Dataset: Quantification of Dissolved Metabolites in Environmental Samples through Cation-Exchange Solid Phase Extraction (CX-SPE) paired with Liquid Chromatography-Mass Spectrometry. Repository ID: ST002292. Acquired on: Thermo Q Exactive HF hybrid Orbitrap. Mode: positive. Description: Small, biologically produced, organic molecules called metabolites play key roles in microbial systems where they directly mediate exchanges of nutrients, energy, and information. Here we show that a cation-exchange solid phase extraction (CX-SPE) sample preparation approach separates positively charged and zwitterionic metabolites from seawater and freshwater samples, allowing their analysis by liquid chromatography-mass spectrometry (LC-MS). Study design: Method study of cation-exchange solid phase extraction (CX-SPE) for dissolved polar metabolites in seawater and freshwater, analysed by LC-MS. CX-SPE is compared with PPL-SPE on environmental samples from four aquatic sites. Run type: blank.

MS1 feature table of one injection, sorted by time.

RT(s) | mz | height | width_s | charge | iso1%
340 | 398.265 | 1.8e4 | 8 | - | -
340 | 131.082 | 1.7e4 | 21 | - | -
340 | 300.202 | 1.6e4 | 12 | - | -
340 | 61.062 | 1.6e4 | 13 | - | -
340 | 82.049 | 1.5e4 | 9 | - | -
340 | 434.039 | 1.4e4 | 8 | - | -
341 | 339.264 | 2.3e4 | 40 | - | -
341 | 147.092 | 1.9e4 | 6 | - | -
341 | 170.027 | 1.9e4 | 14 | - | -
342 | 399.347 | 2.2e4 | 89 | - | -
342 | 410.183 | 2.0e4 | 26 | - | -
342 | 141.113 | 1.8e4 | 30 | - | -
342 | 242.284 | 1.7e4 | 29 | - | -
343 | 212.901 | 1.8e4 | 26 | - | -
343 | 294.134 | 1.4e4 | 19 | - | -
344 | 119.086 | 2.0e4 | 57 | - | -
344 | 165.139 | 1.7e4 | 17 | - | -
345 | 109.102 | 2.4e4 | 175 | - | -
345 | 152.118 | 2.0e4 | 35 | - | -
345 | 140.107 | 1.9e4 | 59 | - | -
345 | 113.046 | 1.7e4 | 11 | - | -
345 | 150.091 | 1.5e4 | 8 | - | -
345 | 181.109 | 1.4e4 | 9 | - | -
345 | 135.067 | 1.3e4 | 7 | - | -
345 | 126.077 | 3.5e4 | 17 | - | -
345 | 403.233 | 1.3e4 | 7 | - | -
346 | 144.928 | 2.1e4 | 102 | - | -
346 | 434.039 | 2.1e4 | 28 | - | -
346 | 452.322 | 1.6e4 | 13 | - | -
346 | 143.118 | 1.6e4 | 11 | - | -
346 | 288.144 | 1.4e4 | 7 | - | -
347 | 190.050 | 6.6e4 | 521 | - | -
347 | 216.124 | 1.7e4 | 9 | - | -
347 | 217.107 | 1.6e4 | 6 | - | -
348 | 107.086 | 1.4e4 | 9 | - | -
349 | 550.709 | 1.9e4 | 11 | - | -
350 | 283.166 | 1.7e4 | 7 | - | -
350 | 294.206 | 1.5e4 | 15 | - | -
351 | 445.666 | 2.3e4 | 14 | - | -
351 | 200.164 | 1.6e4 | 7 | - | -
351 | 297.192 | 1.5e4 | 9 | - | -
352 | 590.064 | 5.5e4 | 66 | - | -
352 | 474.144 | 2.9e4 | 43 | - | -
352 | 298.176 | 2.1e4 | 31 | - | -
352 | 234.185 | 1.9e4 | 58 | - | -
352 | 493.327 | 1.9e4 | 23 | - | -
352 | 370.186 | 1.8e4 | 11 | - | -
352 | 152.107 | 1.7e4 | 22 | - | -
352 | 190.098 | 1.4e4 | 9 | - | -
353 | 240.142 | 2.4e4 | 124 | - | -
353 | 89.060 | 2.2e4 | 14 | - | -
353 | 179.064 | 2.1e4 | 4 | - | -
353 | 251.985 | 2.1e4 | 47 | - | -
353 | 97.051 | 1.8e4 | 9 | - | -
353 | 202.217 | 1.6e4 | 10 | - | -
354 | 144.081 | 2.1e4 | 30 | - | -
354 | 106.066 | 2.0e4 | 12 | - | -
354 | 352.321 | 2.0e4 | 36 | - | -
354 | 96.058 | 1.9e4 | 23 | - | -
354 | 246.134 | 1.9e4 | 25 | - | -
354 | 255.207 | 1.6e4 | 18 | - | -
355 | 143.084 | 4.8e4 | 17 | - | -
355 | 371.327 | 2.7e4 | 88 | - | -
355 | 708.512 | 1.8e4 | 11 | - | -
355 | 86.097 | 1.8e4 | 58 | - | -
355 | 647.458 | 1.7e4 | 6 | - | -
355 | 164.136 | 1.5e4 | 12 | - | -
356 | 297.160 | 3.6e4 | 235 | - | -
356 | 131.082 | 1.6e4 | 5 | - | -
357 | 103.087 | 7.3e4 | 7 | - | -
357 | 210.185 | 2.6e4 | 89 | - | -
357 | 61.061 | 1.9e4 | 14 | - | -
357 | 100.087 | 1.8e4 | 50 | - | -
357 | 536.165 | 1.8e4 | 8 | - | -
357 | 392.192 | 1.7e4 | 9 | - | -
357 | 214.180 | 1.6e4 | 8 | - | -
358 | 257.150 | 8.2e4 | 283 | - | -
358 | 200.134 | 6.2e4 | 25 | - | -
358 | 277.199 | 4.8e4 | 117 | - | -
358 | 126.077 | 4.0e4 | 22 | - | -
358 | 195.088 | 2.3e4 | 6 | - | -
358 | 310.310 | 2.2e4 | 23 | - | -
358 | 550.709 | 2.2e4 | 7 | - | -
358 | 209.013 | 2.2e4 | 22 | - | -
358 | 170.027 | 2.1e4 | 19 | - | -
358 | 358.234 | 2.0e4 | 72 | - | -
358 | 135.044 | 1.9e4 | 8 | - | -
358 | 145.986 | 1.6e4 | 7 | - | -
359 | 179.118 | 2.6e4 | 232 | - | -
359 | 195.113 | 2.2e4 | 50 | - | -
359 | 130.061 | 1.8e4 | 39 | - | -
359 | 178.098 | 1.8e4 | 7 | - | -
359 | 140.069 | 1.6e4 | 7 | - | -
359 | 401.207 | 1.6e4 | 5 | - | -
359 | 436.342 | 1.6e4 | 6 | - | -
359 | 182.190 | 1.6e4 | 19 | - | -
360 | 108.045 | 1.6e4 | 15 | - | -
361 | 132.056 | 2.5e4 | 116 | - | -
361 | 115.123 | 2.5e4 | 40 | - | -
361 | 135.067 | 2.1e4 | 26 | - | -
